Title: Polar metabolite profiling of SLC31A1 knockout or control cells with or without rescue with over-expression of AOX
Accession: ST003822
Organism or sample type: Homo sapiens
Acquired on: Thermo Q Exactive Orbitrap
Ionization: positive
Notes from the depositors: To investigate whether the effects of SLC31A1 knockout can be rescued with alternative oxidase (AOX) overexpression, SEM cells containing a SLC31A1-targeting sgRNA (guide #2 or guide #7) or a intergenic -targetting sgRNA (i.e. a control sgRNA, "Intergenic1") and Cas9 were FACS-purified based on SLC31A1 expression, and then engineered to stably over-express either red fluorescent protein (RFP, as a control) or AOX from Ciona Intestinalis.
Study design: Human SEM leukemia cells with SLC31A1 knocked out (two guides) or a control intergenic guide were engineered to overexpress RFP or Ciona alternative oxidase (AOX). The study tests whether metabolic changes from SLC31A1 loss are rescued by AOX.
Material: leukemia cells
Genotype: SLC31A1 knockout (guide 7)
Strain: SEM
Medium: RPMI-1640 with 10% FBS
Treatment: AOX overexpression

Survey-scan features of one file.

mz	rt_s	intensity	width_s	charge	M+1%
287.087	666	3.6e4	11	-	-
149.064	666	3.5e4	14	-	-
228.232	666	3.4e4	21	-	-
404.080	666	3.3e4	9	-	-
95.060	666	3.1e4	14	-	-
277.103	668	3.4e5	12	1	11
470.079	668	8.6e4	14	-	-
412.108	668	6.5e4	49	-	-
503.102	668	5.4e4	43	-	-
299.037	668	5.4e4	20	-	-
505.119	668	3.0e4	23	-	-
371.314	668	3.0e4	21	-	-
202.071	668	2.8e4	21	-	-
114.055	668	2.5e4	12	-	-
395.080	669	2.8e4	11	-	-
426.007	671	1.9e5	15	-	-
181.009	671	1.6e5	44	-	-
288.071	671	9.2e4	23	-	-
112.051	671	7.5e4	17	-	-
482.996	671	4.0e4	14	-	-
183.124	671	3.9e4	87	-	-
457.058	671	3.2e4	11	-	-
459.088	671	3.0e4	15	-	-
241.067	671	2.7e4	9	-	-
130.086	671	2.6e4	11	-	-
354.083	673	1.5e5	20	-	-
310.076	673	1.0e5	52	-	-
330.029	673	8.4e4	31	-	-
353.087	673	4.2e4	11	-	-
201.135	673	4.1e4	43	-	-
467.020	673	3.5e4	8	-	-
116.107	673	2.6e4	11	-	-
359.038	674	5.0e4	18	-	-
485.090	676	3.9e4	52	-	-
202.119	677	1.2e5	41	-	-
460.130	677	5.6e4	49	-	-
138.091	677	4.8e4	457	-	-
329.048	677	4.7e4	34	-	-
572.144	677	3.5e4	94	-	-
214.180	677	3.5e4	14	-	-
823.592	677	3.2e4	9	-	-
168.085	677	2.9e4	17	-	-
746.096	679	1.1e5	15	-	-
379.086	679	6.5e4	159	-	-
267.119	679	6.4e4	31	-	-
556.148	679	5.6e4	90	-	-
484.276	679	5.4e4	12	-	-
291.032	679	5.2e4	14	-	-
602.156	679	5.0e4	77	-	-
394.095	679	4.9e4	58	-	-
276.119	679	4.7e4	18	-	-
303.032	679	4.3e4	11	-	-
360.053	679	4.3e4	38	-	-
465.085	679	3.7e4	87	-	-
618.147	679	3.3e4	18	-	-
337.135	679	3.2e4	9	-	-
469.130	679	3.2e4	11	-	-
383.092	680	1.7e5	40	-	-
236.124	680	6.7e4	21	-	-
645.128	680	6.2e4	17	-	-
344.108	680	5.8e4	14	-	-
467.114	680	5.7e4	67	-	-
420.085	680	5.7e4	56	-	-
444.078	680	4.5e4	12	-	-
405.075	680	3.7e4	9	-	-
175.144	680	3.3e4	8	-	-
259.045	680	3.1e4	11	-	-
157.170	680	3.0e4	12	-	-
189.040	680	2.5e4	11	-	-
507.097	682	1.5e5	18	1	22
369.053	682	1.4e5	29	-	-
328.087	682	1.1e5	18	-	-
193.009	682	5.2e4	26	-	-
207.062	682	4.6e4	23	-	-
461.358	682	4.5e4	92	-	-
171.029	682	4.5e4	31	-	-
161.165	682	4.5e4	81	-	-
823.759	682	4.2e4	20	-	-
287.039	682	3.6e4	20	-	-
498.110	682	3.5e4	28	-	-
152.071	682	3.5e4	322	-	-
425.093	682	3.4e4	54	-	-
384.113	682	3.2e4	12	-	-
321.081	682	3.0e4	17	-	-
242.642	683	2.2e5	17	2	26
165.051	683	1.3e5	17	-	-
247.045	683	1.1e5	20	-	-
301.066	683	5.0e4	46	-	-
506.078	683	4.8e4	11	-	-
185.106	683	4.7e4	69	-	-
400.087	683	4.5e4	28	-	-
190.035	683	3.7e4	61	-	-
430.119	683	3.5e4	37	-	-
229.034	683	3.4e4	12	-	-
310.112	683	3.0e4	9	-	-
184.100	683	2.9e4	37	-	-
290.269	683	2.8e4	31	-	-
443.051	685	2.8e5	11	1	28
247.056	685	2.6e5	15	-	-
213.036	685	1.5e5	14	-	-
165.068	685	8.8e4	17	-	-
323.045	685	8.1e4	11	-	-
460.078	685	7.0e4	12	-	-
274.041	685	6.8e4	14	-	-
141.051	685	4.8e4	18	-	-
225.072	685	3.9e4	18	-	-
374.092	685	3.9e4	54	-	-
252.029	685	3.8e4	11	-	-
446.092	685	3.1e4	11	-	-
156.138	685	2.6e4	35	-	-
236.052	686	3.1e5	15	1	10
465.032	686	1.6e5	12	1	23
182.078	686	1.3e5	20	-	-
706.078	686	1.1e5	12	-	-
315.067	686	1.0e5	14	-	-
82.014	686	9.9e4	17	-	-
617.944	686	9.8e4	28	-	-
254.062	686	9.7e4	15	-	-
156.991	686	9.1e4	14	-	-
200.041	686	8.0e4	15	-	-
618.069	686	7.6e4	28	-	-
706.221	686	7.3e4	34	-	-
190.119	686	7.2e4	57	-	-
618.194	686	6.8e4	32	-	-
617.819	686	6.6e4	29	2	73
705.934	686	6.5e4	34	-	-
270.002	686	6.5e4	11	-	-
194.030	686	5.8e4	15	-	-
286.056	686	5.4e4	18	-	-
354.102	686	5.1e4	29	-	-
422.091	686	5.1e4	60	-	-
238.038	686	4.8e4	11	-	-
228.975	686	4.7e4	12	-	-
344.990	686	4.2e4	11	-	-
198.017	686	3.8e4	14	-	-
212.103	686	3.6e4	21	-	-
211.003	686	3.2e4	9	-	-
592.171	686	2.8e4	14	-	-
185.112	688	3.4e5	81	1	8
180.087	688	1.1e5	66	-	-
486.126	688	5.0e4	28	-	-
434.092	688	4.9e4	122	-	-
289.066	688	4.6e4	20	-	-
207.109	688	4.6e4	21	-	-
988.109	688	4.4e4	12	-	-
478.087	688	4.3e4	87	-	-
158.986	688	3.3e4	9	-	-
481.008	688	2.8e4	6	-	-
382.133	688	2.5e4	17	-	-
123.079	689	5.3e4	43	-	-
427.086	689	3.8e4	14	-	-
493.059	689	3.6e4	17	-	-
132.102	689	3.2e4	20	-	-
153.998	689	2.6e4	6	-	-
150.055	689	2.6e4	12	-	-
203.150	691	1.5e5	21	-	-
428.082	691	1.1e5	25	-	-
445.096	691	7.1e4	60	-	-
721.502	691	2.8e4	23	-	-
359.059	692	1.1e5	54	-	-
211.019	692	9.5e4	25	-	-
117.114	692	5.7e4	23	-	-
410.072	692	4.8e4	47	-	-
184.101	692	2.7e4	11	-	-
376.086	694	1.4e5	20	-	-
495.095	694	8.0e4	37	-	-
255.009	694	7.7e4	25	-	-
603.141	694	6.7e4	21	-	-
388.048	694	6.7e4	17	-	-
337.076	694	6.5e4	94	-	-
590.088	694	6.5e4	14	-	-
220.093	694	6.3e4	11	-	-
404.117	694	4.2e4	20	-	-
246.108	694	2.6e4	26	-	-
454.096	696	1.4e5	14	-	-
613.155	696	1.3e5	15	1	27
490.140	696	9.9e4	35	-	-
475.083	696	5.8e4	41	-	-
347.060	696	4.4e4	31	-	-
344.058	696	2.7e4	11	-	-
367.085	696	2.5e4	9	-	-
616.159	696	2.5e4	12	-	-
343.065	697	6.3e4	17	-	-
168.066	697	2.9e4	101	-	-
127.050	697	2.5e4	31	-	-
174.998	699	1.5e5	25	-	-
449.089	699	1.1e5	47	-	-
142.939	699	6.8e4	14	-	-
199.108	699	6.3e4	83	-	-
641.145	699	6.1e4	9	-	-
113.071	699	2.6e4	28	-	-
190.082	700	3.6e4	40	-	-
411.112	702	2.6e5	20	-	-
312.092	702	2.4e5	17	-	-
263.087	702	1.7e5	15	-	-
486.109	702	1.3e5	17	-	-
340.123	702	1.1e5	14	-	-
249.072	702	1.1e5	14	-	-
183.029	702	9.5e4	17	-	-
245.077	702	7.4e4	17	-	-
